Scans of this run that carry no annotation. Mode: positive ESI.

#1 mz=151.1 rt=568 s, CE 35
89.0 3
103.0 1
105.0 33
107.1 1
109.0 3
110.0 4
123.1 2
133.0 100
134.1 2

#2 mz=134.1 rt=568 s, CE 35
62.0 1
74.1 1
87.1 4
88.0 100
88.9 1
106.1 2
116.0 11
117.1 4
122.3 1

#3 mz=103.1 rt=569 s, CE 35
57.0 4
59.9 56
61.0 1
75.0 100
81.8 18
84.9 58
86.0 2
90.4 4
91.0 6

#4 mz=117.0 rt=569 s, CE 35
71.0 24
72.0 2
73.0 1
75.0 19
89.0 21
96.3 1
99.0 100
100.0 3

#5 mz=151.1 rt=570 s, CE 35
57.0 1
89.1 2
103.0 2
105.0 36
109.1 2
110.1 3
123.1 2
133.0 100
134.0 2

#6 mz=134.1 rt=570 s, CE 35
88.0 100
106.0 3
116.0 10
117.0 3

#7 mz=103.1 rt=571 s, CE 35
57.0 4
60.0 57
74.0 1
75.0 100
81.8 12
84.9 67
86.0 2
90.8 10

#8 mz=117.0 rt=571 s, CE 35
71.0 23
72.0 2
75.0 18
88.9 24
96.3 1
99.0 100
99.9 3

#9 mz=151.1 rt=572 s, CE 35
89.1 2
103.0 2
105.1 36
109.1 2
110.0 2
133.0 100
134.1 2

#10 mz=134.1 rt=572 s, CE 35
62.0 1
74.1 1
87.0 4
88.0 100
89.0 2
106.1 3
113.3 1
116.0 12
117.0 4
122.3 1

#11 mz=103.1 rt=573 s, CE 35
57.1 5
59.9 63
60.9 2
75.0 100
81.8 17
84.9 65
86.0 3
90.8 11

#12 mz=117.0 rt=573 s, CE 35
71.0 22
72.0 2
73.0 1
75.0 17
88.3 1
88.9 20
99.0 100
100.0 3
107.3 1

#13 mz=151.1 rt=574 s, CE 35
57.0 1
89.0 1
103.1 2
105.0 36
109.1 1
110.0 2
133.0 100
134.1 2

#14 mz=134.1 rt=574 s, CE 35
74.1 1
87.2 4
88.0 100
89.0 1
106.1 3
115.9 13
117.0 4

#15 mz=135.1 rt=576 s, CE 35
71.0 3
75.1 2
88.0 30
88.9 100
90.1 3
93.1 3
107.1 15
108.1 1
114.8 1
116.0 7
117.1 22
118.1 4

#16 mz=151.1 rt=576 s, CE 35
57.0 1
89.1 2
103.1 1
105.0 35
109.0 2
110.0 3
123.0 2
133.0 100
134.1 1

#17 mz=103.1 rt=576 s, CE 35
56.9 3
60.0 60
75.0 100
81.8 16
84.9 54
86.0 2
90.3 4
91.0 5

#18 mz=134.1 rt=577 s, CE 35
74.1 1
87.9 100
89.0 1
106.1 3
116.0 12
117.1 4

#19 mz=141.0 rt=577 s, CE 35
56.9 4
69.1 3
71.1 3
81.0 8
83.1 8
85.0 6
95.1 11
97.1 34
98.0 12
99.1 11
109.0 12
113.0 39
120.3 5
123.0 100
124.1 5
129.0 5
132.0 2
140.9 3

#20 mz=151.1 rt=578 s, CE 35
57.1 1
89.0 4
90.9 1
95.1 1
103.1 1
105.1 34
107.1 1
109.0 4
110.0 6
123.0 3
133.0 100
134.1 2

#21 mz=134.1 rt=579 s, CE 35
74.1 1
87.9 100
89.0 1
106.1 2
113.3 1
116.0 12
117.1 4
122.2 1

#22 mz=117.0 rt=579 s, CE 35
71.0 26
72.1 1
75.0 17
89.0 22
96.4 1
98.9 100
100.0 3
107.8 1

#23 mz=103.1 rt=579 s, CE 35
57.0 3
59.9 55
74.9 100
81.9 18
84.9 64
86.0 1
90.7 13

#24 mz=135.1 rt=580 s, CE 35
71.0 2
75.0 1
88.0 33
89.0 100
90.0 3
93.1 2
107.0 15
108.0 1
115.8 7
117.0 20
118.0 4
124.4 1

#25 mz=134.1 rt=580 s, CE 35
87.9 100
89.0 1
106.0 2
113.3 1
116.1 13
117.0 4

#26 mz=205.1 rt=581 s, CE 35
74.1 42
102.0 23
115.0 5
118.1 4
120.0 29
127.0 9
144.1 92
145.0 13
149.1 5
159.0 66
161.0 10
163.1 10
169.0 6
170.0 4
177.1 19
187.1 57
188.1 100
196.1 7

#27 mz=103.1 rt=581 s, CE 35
57.0 4
60.0 53
61.0 1
75.0 100
81.8 15
84.9 54
86.0 2
90.8 10

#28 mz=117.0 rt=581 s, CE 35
71.0 27
72.2 1
73.1 1
74.2 1
75.0 18
89.0 23
96.2 2
99.0 100
100.0 3

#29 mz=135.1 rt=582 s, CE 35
71.0 3
75.1 1
87.9 28
89.0 100
90.0 4
93.1 3
107.0 16
113.3 1
114.6 1
116.0 7
117.0 17
117.9 3

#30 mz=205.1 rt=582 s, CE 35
74.1 39
102.1 23
115.1 4
120.0 31
127.1 7
135.2 3
144.1 84
145.0 8
149.1 5
159.0 51
161.1 12
163.2 8
164.1 3
169.1 3
177.1 17
187.1 42
188.1 100
196.2 5

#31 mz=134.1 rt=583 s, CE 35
74.1 1
87.1 3
88.0 100
89.0 1
106.1 2
116.0 14
117.0 3
122.3 1

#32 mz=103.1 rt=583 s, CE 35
57.0 2
59.9 51
61.0 1
75.0 100
81.8 12
84.9 62
86.0 2
90.7 9
99.7 1

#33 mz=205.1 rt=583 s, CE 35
72.0 4
75.0 35
103.1 24
116.1 7
119.1 4
121.1 25
144.0 73
145.1 8
160.0 55
162.2 6
164.1 4
165.0 16
178.1 7
183.1 8
188.1 100
189.2 12
193.6 3
197.0 8

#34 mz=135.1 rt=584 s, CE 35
71.0 2
88.0 31
89.1 100
90.1 4
93.1 2
106.9 17
108.0 1
114.6 1
116.0 6
117.0 18
117.9 4
124.3 1

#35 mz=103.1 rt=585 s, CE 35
57.0 4
59.9 59
61.0 2
75.0 100
81.9 19
84.9 64
85.9 2
90.8 10

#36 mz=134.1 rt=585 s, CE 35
87.2 4
88.0 100
89.0 1
106.0 3
113.4 1
116.0 15
117.0 4

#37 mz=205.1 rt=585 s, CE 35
75.0 43
103.1 21
116.1 5
119.0 5
121.1 35
144.1 89
145.2 9
160.0 57
161.1 3
162.2 9
164.8 22
178.1 6
183.1 8
185.2 3
188.1 100
189.1 15
191.1 3
197.1 4

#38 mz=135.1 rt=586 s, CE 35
70.9 2
75.0 1
88.0 33
89.0 100
90.0 3
93.1 3
107.0 19
114.6 1
115.9 5
117.0 20
117.9 4
124.3 1

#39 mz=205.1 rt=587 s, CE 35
72.0 3
74.0 47
102.1 22
115.0 7
118.0 3
120.1 31
144.1 96
145.1 6
149.1 4
159.0 58
161.1 9
163.1 5
164.1 4
168.9 3
177.1 14
187.1 33
188.1 100
196.1 3

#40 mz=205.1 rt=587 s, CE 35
74.0 4
75.1 33
102.4 5
103.1 19
116.1 7
121.0 28
144.1 83
145.1 8
159.4 9
160.1 40
162.1 6
164.0 3
165.0 13
178.1 4
183.1 6
188.1 100
189.1 16
197.2 3

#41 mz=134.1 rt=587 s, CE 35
88.0 100
89.0 1
106.0 2
116.0 16
117.0 4

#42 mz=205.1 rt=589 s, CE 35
74.0 4
75.0 35
103.1 18
115.9 6
119.0 3
120.0 4
121.0 31
144.0 86
145.1 7
160.0 50
162.0 7
163.2 3
164.1 3
165.1 11
178.1 4
183.0 8
188.1 100
189.1 12

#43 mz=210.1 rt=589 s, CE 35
168.2 1
169.1 2
174.9 8
182.1 3
192.9 100
194.1 1
195.1 3

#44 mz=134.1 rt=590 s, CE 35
87.0 2
88.0 100
89.1 1
106.0 2
116.0 17
117.1 4

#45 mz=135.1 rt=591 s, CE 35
71.0 2
86.9 1
88.0 30
89.0 100
90.0 4
93.0 2
106.9 16
108.0 1
114.7 1
116.0 5
117.0 17
118.0 4

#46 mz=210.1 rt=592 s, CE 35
168.3 1
169.1 1
175.0 9
182.2 2
192.4 12
193.0 100
194.1 1
195.1 3

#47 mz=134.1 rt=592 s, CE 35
74.1 1
88.0 100
106.1 2
113.4 1
116.0 13
117.0 4

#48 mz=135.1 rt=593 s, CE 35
71.0 2
88.0 31
89.0 100
90.1 4
93.1 2
106.9 17
107.9 1
113.5 1
116.1 5
117.0 18
117.9 4
123.6 1

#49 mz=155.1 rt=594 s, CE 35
92.9 4
95.0 5
97.1 17
99.1 4
109.1 22
110.9 20
113.0 5
113.9 8
119.0 3
125.0 4
126.2 2
127.1 29
137.0 100
138.0 33
139.0 9
143.0 6
146.0 5
155.1 8

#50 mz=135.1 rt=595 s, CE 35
89.0 100
93.1 2
106.9 11
117.0 14

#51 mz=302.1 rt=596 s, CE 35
122.0 34
124.1 1
140.1 100
182.1 2
206.1 1
212.2 2
242.2 1
266.3 3
284.3 6

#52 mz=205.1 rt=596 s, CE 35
74.1 4
75.0 44
88.0 2
102.0 2
103.0 27
116.1 3
119.1 5
121.0 33
144.1 88
145.2 10
160.0 57
162.1 7
164.0 2
165.0 8
178.2 3
182.9 5
188.0 100
189.1 17

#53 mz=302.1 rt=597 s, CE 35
122.1 34
140.0 100
182.1 1
212.2 2
266.2 3
284.2 6

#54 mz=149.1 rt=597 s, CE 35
63.0 9
87.0 86
88.1 1
103.0 3
105.1 47
113.0 2
121.0 3
131.0 100

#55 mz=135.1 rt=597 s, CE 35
71.0 1
89.0 100
93.0 1
107.0 11
117.0 16

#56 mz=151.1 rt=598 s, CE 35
103.1 1
104.1 9
105.0 26
106.1 2
133.0 100
134.1 5

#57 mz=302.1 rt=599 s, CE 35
122.0 33
124.1 2
140.1 100
182.3 2
212.2 2
256.3 1
266.1 2
284.2 9

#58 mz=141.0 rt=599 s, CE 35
57.0 6
69.0 2
73.1 4
79.0 2
81.0 5
83.1 6
85.1 11
95.0 35
97.0 30
98.0 4
99.0 4
109.1 15
113.1 15
118.2 3
122.9 100
129.5 7
131.3 3
132.1 6

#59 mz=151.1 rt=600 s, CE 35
57.1 1
103.1 2
104.1 8
105.0 28
106.1 2
132.1 2
133.0 100
134.0 6
135.0 1

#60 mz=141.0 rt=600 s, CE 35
57.0 4
69.0 3
81.0 3
83.0 4
85.0 19
95.0 24
97.0 23
98.2 4
99.1 8
106.1 2
109.0 9
111.0 2
112.5 2
113.2 19
123.1 100
123.9 2
129.0 3
141.0 6

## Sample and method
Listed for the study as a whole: Medicago truncatula, blank sample
Instrument: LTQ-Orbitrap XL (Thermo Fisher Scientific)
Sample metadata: organism: Medicago truncatula; treatment: 15N-labeled; tissue: shoot; cultivar: Jemalong A17
Dataset: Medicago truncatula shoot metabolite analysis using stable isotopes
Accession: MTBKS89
